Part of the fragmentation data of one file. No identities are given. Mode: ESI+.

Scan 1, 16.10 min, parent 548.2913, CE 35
mass/charge | rel_int
--- | ---
191.0951 | 0.02
235.1081 | 0.03
235.1232 | 0.07
279.1320 | 0.03
279.1515 | 0.05
323.1554 | 0.04
323.1798 | 0.07
367.1793 | 0.03
367.2085 | 0.04
411.2373 | 0.03
429.2118 | 0.03
429.2488 | 0.04
455.2657 | 0.02
485.2337 | 0.07
485.2782 | 0.11
486.2367 | 0.03
486.2820 | 0.04
531.2872 | 1.00
531.3268 | 0.06
532.2388 | 0.07
532.2902 | 0.10

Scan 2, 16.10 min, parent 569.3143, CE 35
mass/charge | rel_int
--- | ---
511.1114 | 0.83
511.1858 | 1.00

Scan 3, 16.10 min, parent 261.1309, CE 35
mass/charge | rel_int
--- | ---
144.0808 | 0.38
159.1168 | 0.08
175.0642 | 0.10
215.0955 | 0.19
216.1130 | 0.17
216.1398 | 0.09
217.0846 | 0.25
219.8977 | 0.64
221.0133 | 0.09
233.1061 | 1.00
234.1099 | 0.09
237.9084 | 0.67
239.0231 | 0.07
239.0593 | 0.08
242.1387 | 0.07
243.1011 | 0.23
243.1131 | 0.72
243.1371 | 0.38
244.0958 | 0.10
244.1175 | 0.07
244.1322 | 0.07
251.1167 | 0.07

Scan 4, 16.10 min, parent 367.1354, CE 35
mass/charge | rel_int
--- | ---
177.1273 | 0.16
191.1043 | 0.67
207.1015 | 0.13
214.1437 | 0.09
241.0309 | 1.00
246.1157 | 0.99
248.1310 | 0.10
278.0916 | 0.27
291.1224 | 0.12
292.0292 | 0.12
309.1325 | 0.10
310.0399 | 0.15
321.1302 | 0.19
325.0267 | 0.30
326.0325 | 0.10
327.0377 | 0.12
327.1234 | 0.09
349.1259 | 0.14
349.1629 | 0.13
349.1995 | 0.13
350.0722 | 0.11
350.1348 | 0.15

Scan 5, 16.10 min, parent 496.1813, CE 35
mass/charge | rel_int
--- | ---
203.0849 | 0.05
204.0658 | 0.08
204.0780 | 0.19
285.1922 | 0.07
302.1466 | 0.05
320.1348 | 0.55
320.1590 | 1.00
321.1388 | 0.08
321.1603 | 0.03
321.1748 | 0.06
379.0844 | 0.38
379.1153 | 0.67
380.1176 | 0.06
437.2130 | 0.10
437.2519 | 0.14
438.2549 | 0.02

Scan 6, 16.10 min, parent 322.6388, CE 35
mass/charge | rel_int
--- | ---
160.0455 | 0.33
182.0587 | 0.61
192.0810 | 0.37
204.0717 | 0.72
226.0849 | 0.70
235.0899 | 0.17
248.0980 | 0.37
257.1028 | 0.30
263.1543 | 0.18
270.1103 | 0.18
277.0239 | 0.42
277.0959 | 0.27
281.0947 | 0.78
281.9254 | 0.29
286.1241 | 0.19
293.8994 | 0.94
294.1029 | 0.16
294.8945 | 1.00
299.1052 | 1.00
300.1081 | 0.16
301.1293 | 0.39
308.1350 | 0.38

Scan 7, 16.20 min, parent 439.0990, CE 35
mass/charge | rel_int
--- | ---
150.0397 | 0.02
179.0389 | 0.03
314.0707 | 0.03
359.1256 | 1.00
360.1282 | 0.06
394.0227 | 0.79

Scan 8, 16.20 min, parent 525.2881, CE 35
mass/charge | rel_int
--- | ---
349.0810 | 0.60
467.1159 | 1.00
467.1868 | 0.93

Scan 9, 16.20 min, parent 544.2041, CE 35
mass/charge | rel_int
--- | ---
194.0960 | 0.02
237.1021 | 0.24
238.1055 | 0.03
255.1125 | 0.05
354.0294 | 0.03
394.0607 | 0.23
395.0636 | 0.08
431.1444 | 1.00
432.1478 | 0.13
447.9808 | 0.03
464.0571 | 0.04
465.9900 | 0.03
466.0460 | 0.03
484.0558 | 0.48
485.0605 | 0.24
486.0652 | 0.02

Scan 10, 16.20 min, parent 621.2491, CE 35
mass/charge | rel_int
--- | ---
211.0387 | 0.12
255.0422 | 0.11
255.0668 | 0.45
281.0838 | 0.19
299.0721 | 0.11
299.0952 | 0.37
325.0875 | 0.21
325.1124 | 0.40
343.1232 | 0.15
369.1413 | 0.17
431.1806 | 0.13
519.1893 | 0.63
519.2396 | 1.00
520.2425 | 0.11
561.2802 | 0.52
561.3359 | 0.77
565.3082 | 0.11
577.1817 | 0.22
577.2396 | 0.31
581.2239 | 0.16
581.2829 | 0.22
603.2654 | 0.16

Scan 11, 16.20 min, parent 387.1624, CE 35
mass/charge | rel_int
--- | ---
163.0029 | 0.04
193.1126 | 0.10
193.1239 | 0.27
195.0941 | 0.12
195.1055 | 0.30
199.0137 | 0.06
199.0254 | 0.15
210.1223 | 0.03
212.1386 | 1.00
217.0234 | 0.13
217.0367 | 0.32
253.1472 | 0.04
307.1602 | 0.04
311.1557 | 0.06
351.1532 | 0.05
368.3510 | 0.04
369.1347 | 0.24
369.1648 | 0.44
370.1388 | 0.04
370.1686 | 0.05
371.2099 | 0.23
371.2402 | 0.39

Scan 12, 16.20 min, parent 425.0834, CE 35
mass/charge | rel_int
--- | ---
178.0256 | 0.11
179.0389 | 0.03
345.1108 | 0.12
345.1379 | 0.92
345.1594 | 0.05
346.1412 | 0.03
394.0228 | 1.00

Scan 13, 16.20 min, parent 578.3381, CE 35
mass/charge | rel_int
--- | ---
561.2805 | 0.04
561.3361 | 1.00
561.3794 | 0.06
562.2832 | 0.03

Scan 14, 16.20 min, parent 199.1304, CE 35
mass/charge | rel_int
--- | ---
74.0965 | 0.06
100.0757 | 0.03
108.0444 | 0.05
114.9714 | 0.03
134.0600 | 0.05
135.0634 | 0.03
143.0855 | 0.03
156.0477 | 0.03
156.1017 | 0.02
157.1015 | 0.05
158.9614 | 0.35
163.0865 | 0.02
168.1018 | 0.02
171.0875 | 0.05
171.1170 | 0.04
176.9719 | 0.23
181.0722 | 0.04
181.0860 | 0.02
181.0969 | 0.08
182.1175 | 1.00
194.9824 | 0.04

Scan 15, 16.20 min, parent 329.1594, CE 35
mass/charge | rel_int
--- | ---
109.1025 | 0.18
181.0531 | 0.19
181.1259 | 0.20
199.0527 | 0.19
199.0643 | 0.49
219.1294 | 0.17
219.1430 | 0.40
231.1436 | 0.26
247.1391 | 0.16
257.0915 | 0.17
257.1083 | 0.40
257.1230 | 0.16
265.1504 | 0.26
275.1162 | 0.30
275.1354 | 0.59
283.1620 | 0.26
293.1258 | 1.00
293.1467 | 0.35
294.1503 | 0.24
310.0953 | 0.15
312.1382 | 0.42
312.1618 | 0.98

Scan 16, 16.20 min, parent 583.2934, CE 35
mass/charge | rel_int
--- | ---
525.3100 | 1.00
525.3494 | 0.06

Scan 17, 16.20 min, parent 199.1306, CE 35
mass/charge | rel_int
--- | ---
74.0977 | 0.12
100.0777 | 0.05
114.9740 | 0.09
143.0888 | 0.02
156.0516 | 0.03
157.1051 | 0.06
158.9569 | 1.00
171.0837 | 0.05
171.1214 | 0.04
176.9768 | 0.73
181.0767 | 0.08
181.0917 | 0.10
181.1025 | 0.05
182.1123 | 0.08
182.1227 | 0.09
194.9767 | 0.12
194.9882 | 0.13

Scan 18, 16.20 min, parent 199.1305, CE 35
mass/charge | rel_int
--- | ---
74.0977 | 0.18
96.9629 | 0.03
100.0777 | 0.07
114.9740 | 0.13
143.0889 | 0.04
152.0853 | 0.04
156.0517 | 0.06
157.1052 | 0.07
171.0834 | 0.13
171.1212 | 0.05
172.0800 | 0.03
176.9768 | 1.00
181.0600 | 0.02
181.0768 | 0.14
181.0918 | 0.15
181.1024 | 0.07
182.0862 | 0.03
182.1123 | 0.04
182.1227 | 0.07
194.9766 | 0.12
194.9881 | 0.14

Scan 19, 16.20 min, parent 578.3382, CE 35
mass/charge | rel_int
--- | ---
279.1517 | 0.03
309.2001 | 0.03
323.1558 | 0.02
353.2287 | 0.02
367.1793 | 0.02
411.2374 | 0.02
473.2783 | 0.03
543.2715 | 0.04
561.2807 | 1.00

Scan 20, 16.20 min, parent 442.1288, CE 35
mass/charge | rel_int
--- | ---
232.9854 | 0.24
251.0725 | 0.07
258.1010 | 0.09
264.1592 | 0.07
265.1059 | 0.17
265.1408 | 0.14
265.1624 | 0.09
266.0959 | 1.00
267.0893 | 0.15
267.1033 | 0.36
267.1205 | 0.13
267.1565 | 0.15
284.1068 | 0.25
285.1005 | 0.08
312.1017 | 0.34
315.1796 | 0.09
327.1225 | 0.11
339.1252 | 0.09
352.1331 | 0.83
353.1358 | 0.10
380.0123 | 0.08
382.1903 | 0.18

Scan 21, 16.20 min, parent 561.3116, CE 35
mass/charge | rel_int
--- | ---
191.0952 | 0.75
207.1271 | 1.00
251.1553 | 0.67
265.1716 | 0.60
279.1321 | 0.87
323.1800 | 0.53
339.2120 | 0.59
341.1912 | 0.50
353.2287 | 0.92
385.2210 | 0.50
397.2575 | 0.47
411.2373 | 0.81
429.2117 | 0.41
429.2488 | 0.70
455.2253 | 0.48
455.2664 | 0.73
459.2564 | 0.88
499.2957 | 0.43
503.3272 | 0.53
516.3312 | 0.50
544.2744 | 0.57
544.3284 | 0.85

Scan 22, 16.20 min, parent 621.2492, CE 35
mass/charge | rel_int
--- | ---
211.0389 | 0.11
255.0668 | 0.38
281.0839 | 0.18
287.1544 | 0.11
299.0727 | 0.12
299.0953 | 0.40
325.0878 | 0.20
325.1123 | 0.37
343.1231 | 0.18
369.1412 | 0.15
431.1806 | 0.15
519.1895 | 0.28
519.2396 | 1.00
520.2426 | 0.11
561.2803 | 0.45
561.3358 | 0.67
565.3077 | 0.12
577.1820 | 0.19
577.2402 | 0.27
581.2235 | 0.16
581.2828 | 0.21
603.2673 | 0.14

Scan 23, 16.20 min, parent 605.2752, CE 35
mass/charge | rel_int
--- | ---
195.0642 | 0.28
221.0810 | 0.13
237.0765 | 0.15
243.1261 | 0.26
265.1092 | 0.37
287.1341 | 0.24
287.1545 | 0.20
327.1243 | 0.18
327.1490 | 0.31
331.1828 | 0.23
353.1382 | 0.16
353.1659 | 0.27
371.1779 | 0.15
415.1708 | 0.17
415.2062 | 0.28
459.2353 | 0.13
503.2642 | 0.16
561.2797 | 0.71
561.3360 | 1.00
565.2511 | 0.51
587.2311 | 0.26
587.2918 | 0.39

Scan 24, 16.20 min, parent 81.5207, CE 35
mass/charge | rel_int
--- | ---
56.9650 | 1.00
58.5048 | 0.02
67.5101 | 0.17
70.0126 | 0.10
76.5153 | 0.22
79.0181 | 0.59

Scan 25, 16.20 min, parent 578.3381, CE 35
mass/charge | rel_int
--- | ---
235.1084 | 0.22
235.1234 | 0.48
265.1716 | 0.24
279.1518 | 0.40
309.2000 | 0.31
323.1557 | 0.31
323.1801 | 0.56
353.2285 | 0.27
367.1793 | 0.25
367.2088 | 0.44
411.2377 | 0.27
455.2660 | 0.31
459.2976 | 0.27
473.2342 | 0.26
473.2781 | 0.39
515.2783 | 0.37
515.3273 | 0.55
517.2571 | 0.29
517.3072 | 0.44
543.2714 | 1.00
543.3242 | 0.67
562.2832 | 0.93

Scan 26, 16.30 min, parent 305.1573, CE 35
mass/charge | rel_int
--- | ---
180.0966 | 0.15
180.1069 | 0.15
203.0642 | 0.10
203.0763 | 0.10
247.0886 | 0.09
263.0337 | 0.07
263.0514 | 0.09
265.1132 | 0.45
265.1316 | 0.45
283.1229 | 0.49
283.1432 | 0.50
287.0805 | 0.08
287.0992 | 0.07
287.1179 | 0.17
287.1547 | 0.11
288.1151 | 0.19
288.1362 | 0.16
296.1722 | 1.00
296.1940 | 0.95
296.6739 | 0.31
296.6959 | 0.30
297.1753 | 0.07

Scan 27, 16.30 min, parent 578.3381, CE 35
mass/charge | rel_int
--- | ---
235.1230 | 0.16
279.1515 | 0.12
309.1995 | 0.11
323.1557 | 0.08
323.1798 | 0.16
353.2279 | 0.08
367.1789 | 0.07
367.2084 | 0.13
411.2367 | 0.09
455.2654 | 0.10
459.2973 | 0.08
473.2342 | 0.08
473.2781 | 0.13
515.2777 | 0.10
515.3270 | 0.16
517.2575 | 0.08
517.3075 | 0.12
543.2710 | 0.32
543.3240 | 0.48
544.3266 | 0.07
562.2831 | 0.68
562.3392 | 1.00

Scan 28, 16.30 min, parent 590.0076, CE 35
mass/charge | rel_int
--- | ---
385.7285 | 0.06
442.2717 | 0.06
443.2423 | 0.13
443.7437 | 0.06
485.7872 | 0.06
486.3035 | 0.64
487.3062 | 0.19
490.7776 | 0.06
499.7853 | 0.24
500.2862 | 0.11
527.9734 | 0.46
528.3081 | 0.38
528.6408 | 0.17
543.3243 | 1.00
544.3276 | 0.27
547.8012 | 0.08
548.2975 | 0.10
556.8059 | 0.35
557.3069 | 0.15
557.8089 | 0.06
569.8564 | 0.07
573.3989 | 0.06

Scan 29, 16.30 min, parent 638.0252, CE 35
mass/charge | rel_int
--- | ---
313.1599 | 0.37
444.2621 | 0.26
465.7532 | 0.25
486.3229 | 1.00
515.2414 | 0.31
515.2915 | 0.46
515.7929 | 0.24
544.2975 | 0.31
544.3511 | 0.49
562.8312 | 0.24
569.8818 | 0.23
571.7792 | 0.33
571.8366 | 0.46
572.3392 | 0.30
584.0299 | 0.28
584.3642 | 0.26
613.3358 | 0.24
613.4008 | 0.42
613.9018 | 0.25
619.8572 | 0.24
620.3542 | 0.28
628.8626 | 0.25

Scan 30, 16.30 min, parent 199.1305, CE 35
mass/charge | rel_int
--- | ---
74.0977 | 0.10
86.0977 | 0.03
100.0775 | 0.04
114.9739 | 0.06
156.0516 | 0.03
157.1051 | 0.04
158.9654 | 1.00
171.1213 | 0.03
174.0019 | 0.03
176.9767 | 0.54
181.0598 | 0.05
181.0766 | 0.06
181.0917 | 0.08
181.1024 | 0.04
182.0861 | 0.03
182.1123 | 0.04
182.1228 | 0.05
194.9765 | 0.08
194.9881 | 0.05

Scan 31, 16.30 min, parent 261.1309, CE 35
mass/charge | rel_int
--- | ---
183.0465 | 0.06
188.1184 | 0.06
201.1268 | 0.05
202.0863 | 0.06
215.1064 | 0.05
215.1429 | 0.07
216.1130 | 0.26
217.1168 | 0.07
219.8976 | 0.80
221.0485 | 0.23
225.1270 | 0.07
233.1061 | 0.13
237.9082 | 1.00
239.0590 | 0.65
243.0136 | 0.11
243.0647 | 0.05
243.0777 | 0.05
243.1010 | 0.46
243.1154 | 0.07
243.1377 | 0.49
255.9185 | 0.05
257.0696 | 0.25

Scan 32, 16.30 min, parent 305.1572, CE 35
mass/charge | rel_int
--- | ---
137.0598 | 0.15
139.0387 | 0.08
166.0858 | 0.09
180.1020 | 0.27
181.1223 | 0.08
203.0703 | 0.12
247.0965 | 0.34
263.0421 | 0.11
265.1226 | 0.10
276.8972 | 0.08
281.0531 | 0.13
281.8746 | 0.09
282.0558 | 0.08
283.0245 | 0.33
283.1330 | 1.00
287.0904 | 0.11
287.1255 | 0.24
287.1639 | 0.14
287.2009 | 0.09
288.1257 | 0.53
301.1437 | 0.29
305.1567 | 0.28

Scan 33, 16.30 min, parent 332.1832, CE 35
mass/charge | rel_int
--- | ---
181.1252 | 0.02
272.1044 | 0.03
273.0983 | 1.00
274.1015 | 0.10
274.1205 | 0.20
289.1290 | 0.02
289.1488 | 0.03
313.1281 | 0.03
313.1879 | 0.02
314.0716 | 0.03
314.0932 | 0.07
314.1112 | 0.04
314.1281 | 0.04
314.1482 | 0.05
314.1684 | 0.04
315.1295 | 0.02

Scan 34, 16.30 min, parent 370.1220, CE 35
mass/charge | rel_int
--- | ---
193.1240 | 0.02
221.0987 | 0.03
222.1159 | 0.03
269.0632 | 0.02
322.1406 | 0.54
322.1651 | 1.00
325.1296 | 0.02

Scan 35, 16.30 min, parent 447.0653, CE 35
mass/charge | rel_int
--- | ---
150.0396 | 0.06
178.0256 | 0.05
179.0389 | 0.03
336.0772 | 0.02
349.0816 | 0.02
349.1094 | 0.04
367.1212 | 1.00
367.1445 | 0.06
368.0942 | 0.07
368.1241 | 0.13
372.0097 | 0.02
411.1084 | 0.05
411.1435 | 0.09
412.1454 | 0.03
416.0027 | 0.03
417.0416 | 0.02
429.1648 | 0.05
429.2026 | 0.07

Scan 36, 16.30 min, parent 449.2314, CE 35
mass/charge | rel_int
--- | ---
125.0978 | 0.15
143.1089 | 0.24
144.1042 | 0.18
228.1221 | 0.31
228.1365 | 0.68
260.1384 | 0.24
272.1741 | 0.16
272.1932 | 0.31
302.1287 | 0.25
302.1509 | 0.45
321.2022 | 0.18
331.1316 | 0.20
344.1368 | 0.43
344.1635 | 0.73
348.1312 | 0.57
348.1588 | 1.00
390.1395 | 0.14
390.1716 | 0.23
403.1423 | 0.23
421.1171 | 0.30
421.1534 | 0.49
431.2369 | 0.15

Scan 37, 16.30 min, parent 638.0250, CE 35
mass/charge | rel_int
--- | ---
313.1600 | 0.65
444.2621 | 0.45
465.7538 | 0.37
486.3232 | 1.00
487.3265 | 0.44
515.2417 | 0.52
515.2916 | 0.55
515.7928 | 0.44
544.2977 | 0.49
544.3515 | 0.90
562.8314 | 0.36
571.7795 | 0.58
571.8371 | 0.72
572.3391 | 0.59
584.0302 | 0.39
584.3642 | 0.38
613.4010 | 0.56
613.9021 | 0.44
619.8573 | 0.42
620.2871 | 0.36
620.3551 | 0.50
626.3782 | 0.36

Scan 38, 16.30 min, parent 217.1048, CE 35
mass/charge | rel_int
--- | ---
157.1053 | 0.09
171.1215 | 0.22
175.0801 | 0.06
175.1164 | 0.09
176.9768 | 1.00
189.0853 | 0.15
189.0965 | 0.19
189.1220 | 0.10
189.1328 | 0.17
193.9954 | 0.12
194.0071 | 0.06
194.9768 | 0.74
194.9882 | 0.84
199.0696 | 0.08
199.0813 | 0.14
199.1056 | 0.30
199.1177 | 0.35
199.1537 | 0.10
208.0078 | 0.61
208.0204 | 0.65
212.9785 | 0.05
212.9906 | 0.08

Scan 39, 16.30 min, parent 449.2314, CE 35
mass/charge | rel_int
--- | ---
143.1089 | 0.06
144.1042 | 0.04
227.1188 | 1.00
228.1221 | 0.07
228.1365 | 0.15
260.1207 | 0.03
260.1384 | 0.06
272.1931 | 0.06
302.1288 | 0.07
302.1509 | 0.12
320.1988 | 0.05
321.2021 | 0.04
331.1314 | 0.05
344.1369 | 0.11
344.1636 | 0.19
348.1311 | 0.04
348.1589 | 0.24
372.1605 | 0.03
390.1396 | 0.04
390.1717 | 0.06
421.1171 | 0.03
421.1542 | 0.06

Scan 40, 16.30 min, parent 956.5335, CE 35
mass/charge | rel_int
--- | ---
543.2946 | 0.40
543.3483 | 0.59
656.4403 | 0.40
668.3552 | 0.53
668.4291 | 0.74
668.8511 | 0.65
668.9252 | 0.96
669.4250 | 0.39
677.3597 | 0.95
677.8610 | 0.56
678.3627 | 0.46
678.4372 | 0.64
770.4013 | 0.41
770.4927 | 0.56
883.4759 | 0.50
883.5861 | 0.69
939.0761 | 0.40
941.5846 | 0.44
947.4616 | 0.74
947.5852 | 1.00
947.9588 | 0.70
948.0842 | 0.51

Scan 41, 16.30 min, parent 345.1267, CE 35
mass/charge | rel_int
--- | ---
150.0398 | 0.05
178.0257 | 1.00
179.0289 | 0.05
209.0663 | 0.05
210.0824 | 0.02
220.0883 | 0.03
220.1020 | 0.08
270.0472 | 0.02
270.0658 | 0.04
270.9723 | 0.04
286.0987 | 0.08
286.1187 | 0.06
314.0707 | 0.96
315.0572 | 0.03
315.0737 | 0.10
315.0973 | 0.08
327.1017 | 0.06
327.1267 | 0.12
327.1685 | 0.02
327.1865 | 0.10
327.2115 | 0.07
328.2152 | 0.03

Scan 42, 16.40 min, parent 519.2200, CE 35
mass/charge | rel_int
--- | ---
181.0142 | 0.05
199.0255 | 0.56
343.1722 | 1.00
344.1559 | 0.04
344.1753 | 0.10
344.2023 | 0.17
361.1814 | 0.05
361.2106 | 0.09
483.2543 | 0.04
483.2992 | 0.05

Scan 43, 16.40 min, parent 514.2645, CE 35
mass/charge | rel_int
--- | ---
229.1277 | 0.11
239.1698 | 0.13
239.1853 | 0.31
257.1966 | 0.09
267.1813 | 0.12
286.1760 | 0.20
286.1962 | 0.41
303.1822 | 0.52
303.2043 | 1.00
304.2077 | 0.10
320.2076 | 0.26
320.2317 | 0.50
338.2171 | 0.16
338.2433 | 0.28
443.1843 | 0.07
443.2225 | 0.13
461.1929 | 0.15
461.2350 | 0.23
479.2025 | 0.08
479.2466 | 0.11
496.2280 | 0.17
496.2744 | 0.26

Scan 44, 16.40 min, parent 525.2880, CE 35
mass/charge | rel_int
--- | ---
178.2303 | 0.14
467.1646 | 0.62
467.2071 | 1.00
468.2098 | 0.21

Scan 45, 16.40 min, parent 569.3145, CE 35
mass/charge | rel_int
--- | ---
511.1364 | 0.97
511.1728 | 1.00

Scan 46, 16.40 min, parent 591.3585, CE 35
mass/charge | rel_int
--- | ---
177.1153 | 0.43
221.1294 | 0.23
221.1431 | 0.54
265.1533 | 0.21
265.1714 | 0.41
283.1830 | 0.34
309.1998 | 0.56
327.1863 | 0.21
327.2114 | 0.38
353.2002 | 0.35
353.2283 | 0.61
371.2099 | 0.22
371.2401 | 0.37
397.2237 | 0.27
397.2572 | 0.45
415.2688 | 0.31
441.2860 | 0.27
459.2561 | 0.30
459.2972 | 0.45
485.3151 | 0.20
503.3269 | 1.00
548.3596 | 0.31

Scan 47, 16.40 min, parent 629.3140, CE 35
mass/charge | rel_int
--- | ---
233.0745 | 0.19
277.1028 | 0.24
303.1180 | 0.13
321.1312 | 0.26
365.1312 | 0.05
365.1605 | 0.23
391.1467 | 0.05
391.1772 | 0.25
409.1890 | 0.25
435.2052 | 0.19
453.1826 | 0.19
453.2256 | 0.35
561.2228 | 0.05
561.2725 | 0.05
585.2456 | 0.71
585.3054 | 1.00
586.3080 | 0.22

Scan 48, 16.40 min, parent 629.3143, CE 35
mass/charge | rel_int
--- | ---
178.2312 | 0.06
198.9371 | 0.04
277.0839 | 0.25
277.1030 | 0.34
321.1085 | 0.05
321.1311 | 0.26
365.1603 | 0.24
391.1456 | 0.04
391.1770 | 0.29
409.1884 | 0.25
431.3319 | 0.04
435.2048 | 0.27
444.8231 | 0.04
453.1816 | 0.19
453.2256 | 0.38
467.7732 | 0.05
479.2323 | 0.05
500.6561 | 0.04
520.1778 | 0.04
567.3248 | 0.05
585.2458 | 0.61
585.3052 | 1.00

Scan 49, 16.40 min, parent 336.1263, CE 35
mass/charge | rel_int
--- | ---
100.0764 | 0.03
108.0820 | 0.04
119.0507 | 0.20
122.0979 | 0.08
124.1137 | 0.28
132.0821 | 0.03
149.0253 | 0.03
150.0938 | 0.36
151.0237 | 1.00
152.0272 | 0.06
169.1084 | 0.70
271.1377 | 0.03
289.9211 | 0.04
313.0220 | 0.03
317.2354 | 0.03
318.1018 | 0.24
318.1251 | 0.41
318.1563 | 0.03
318.1779 | 0.04
319.1236 | 0.11
319.1399 | 0.33
319.1635 | 0.59

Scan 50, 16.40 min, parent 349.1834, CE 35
mass/charge | rel_int
--- | ---
147.0802 | 0.24
199.0210 | 0.13
243.0314 | 0.17
261.0421 | 0.81
267.9946 | 0.14
270.0333 | 0.15
286.0051 | 0.12
286.0292 | 0.19
291.1211 | 0.16
304.0761 | 0.18
307.1289 | 0.25
309.0213 | 0.19
309.1125 | 0.15
309.9450 | 0.15
326.8796 | 0.11
327.1230 | 0.35
327.8505 | 0.77
331.1906 | 0.21
332.0710 | 0.92
332.1493 | 0.22
333.0747 | 0.14
349.1832 | 1.00

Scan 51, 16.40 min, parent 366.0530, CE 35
mass/charge | rel_int
--- | ---
189.0894 | 0.04
190.0862 | 0.04
191.0691 | 0.08
191.1044 | 0.11
191.1429 | 0.02
199.0215 | 0.04
267.1683 | 0.05
281.0951 | 0.02
307.1515 | 0.03
325.0262 | 0.54
326.0295 | 0.04
329.2111 | 0.06
342.9195 | 0.03
343.0367 | 1.00
343.8811 | 0.04
343.9642 | 0.03
344.0395 | 0.09
347.1841 | 0.03
347.2215 | 0.14
348.0664 | 0.05
348.2245 | 0.04
349.1642 | 0.03

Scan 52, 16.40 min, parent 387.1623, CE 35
mass/charge | rel_int
--- | ---
211.1352 | 1.00
212.1259 | 0.02
212.1386 | 0.06
369.1363 | 0.02
369.1658 | 0.04
371.2098 | 0.16
371.2401 | 0.27

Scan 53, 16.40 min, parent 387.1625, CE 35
mass/charge | rel_int
--- | ---
149.0258 | 0.21
177.0580 | 0.08
178.2303 | 0.02
195.0583 | 0.07
195.0693 | 0.16
212.1257 | 0.14
212.1386 | 0.38
253.1472 | 0.06
261.1239 | 0.10
261.1415 | 0.23
343.1500 | 0.06
343.1760 | 0.09
368.3522 | 0.08
369.1352 | 0.08
369.1655 | 0.15
371.2100 | 0.60
371.2400 | 1.00

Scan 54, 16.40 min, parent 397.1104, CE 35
mass/charge | rel_int
--- | ---
199.0256 | 0.04
219.0928 | 0.03
219.1065 | 0.07
220.1096 | 0.10
220.1369 | 0.02
222.0729 | 0.43
222.0870 | 1.00
222.1172 | 0.04
271.1610 | 0.04
355.0553 | 0.05
355.0826 | 0.08
356.0390 | 0.07
356.0668 | 0.12
380.0661 | 0.03

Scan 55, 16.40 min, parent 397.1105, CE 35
mass/charge | rel_int
--- | ---
221.0410 | 1.00
222.0099 | 0.08
379.0315 | 0.02

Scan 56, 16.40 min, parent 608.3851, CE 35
mass/charge | rel_int
--- | ---
309.1999 | 0.02
397.2573 | 0.02
547.3562 | 0.02
591.3242 | 1.00
592.3276 | 0.08
592.3881 | 0.11

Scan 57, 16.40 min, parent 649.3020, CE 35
mass/charge | rel_int
--- | ---
195.0602 | 0.01
239.0866 | 0.02
265.1023 | 0.01
283.1128 | 0.03
287.1465 | 0.01
309.1283 | 0.01
327.1390 | 0.02
331.1727 | 0.01
353.1546 | 0.02
371.1653 | 0.01
459.2172 | 0.01
547.2699 | 0.05
548.2731 | 0.01
605.3375 | 0.04
609.3092 | 0.02
629.2958 | 0.04
630.2993 | 0.01
631.2914 | 0.01
649.3014 | 1.00

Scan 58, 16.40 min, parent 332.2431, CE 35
mass/charge | rel_int
--- | ---
135.1168 | 0.07
153.1273 | 0.19
171.1379 | 0.02
255.1589 | 1.00
256.1623 | 0.09
273.1684 | 0.03
274.1705 | 0.03
292.0291 | 0.09
309.0551 | 0.03
310.0396 | 0.09
314.0842 | 0.04
327.0655 | 0.03

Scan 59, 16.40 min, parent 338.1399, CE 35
mass/charge | rel_int
--- | ---
134.0964 | 0.17
152.0318 | 0.49
177.0909 | 0.08
184.0038 | 0.08
186.0195 | 0.64
250.1236 | 0.36
267.1979 | 0.08
279.1023 | 0.10
295.0963 | 0.10
296.1295 | 0.10
297.0425 | 0.09
298.0497 | 0.08
302.0556 | 0.15
315.0532 | 0.09
315.8860 | 0.11
316.0601 | 0.10
319.1513 | 0.24
320.1293 | 1.00
320.1526 | 0.13
321.0758 | 0.12
321.1323 | 0.15
321.1672 | 0.16

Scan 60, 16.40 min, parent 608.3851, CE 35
mass/charge | rel_int
--- | ---
547.3565 | 0.02
591.3861 | 1.00
591.4327 | 0.06
592.3276 | 0.11
592.3885 | 0.02

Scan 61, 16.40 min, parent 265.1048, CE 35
mass/charge | rel_int
--- | ---
130.0499 | 0.44
149.0960 | 0.07
162.0550 | 0.10
191.1066 | 0.06
221.1149 | 1.00
222.1184 | 0.07
233.1173 | 0.08
236.9464 | 0.11
237.0043 | 0.13
237.1016 | 0.11
241.9184 | 0.07
242.1064 | 0.06
243.0315 | 0.10
243.0538 | 0.07
243.0901 | 0.07
247.0977 | 0.19
247.1094 | 0.10
247.1325 | 0.19
247.1692 | 0.16
248.0914 | 0.35
248.1278 | 0.09
261.1011 | 0.08

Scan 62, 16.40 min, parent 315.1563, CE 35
mass/charge | rel_int
--- | ---
196.0855 | 0.03
218.0986 | 0.04
227.1039 | 0.02
240.1117 | 0.05
249.1170 | 0.03
262.1248 | 0.05
271.1301 | 0.11
277.0957 | 0.03
284.1381 | 0.03
293.1433 | 1.00
294.1459 | 0.04
307.1739 | 0.09

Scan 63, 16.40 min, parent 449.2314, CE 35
mass/charge | rel_int
--- | ---
125.0976 | 0.04
143.1088 | 0.06
227.1188 | 1.00
228.1222 | 0.06
228.1366 | 0.15
260.1382 | 0.05
272.1930 | 0.07
273.1168 | 0.07
302.1508 | 0.09
320.1746 | 0.25
320.1988 | 0.45
331.1304 | 0.04
344.1369 | 0.10
344.1633 | 0.17
348.1311 | 0.12
348.1588 | 0.22
390.1714 | 0.04
403.1079 | 0.12
403.1421 | 0.19
421.1171 | 0.34
421.1534 | 0.54
422.1568 | 0.07
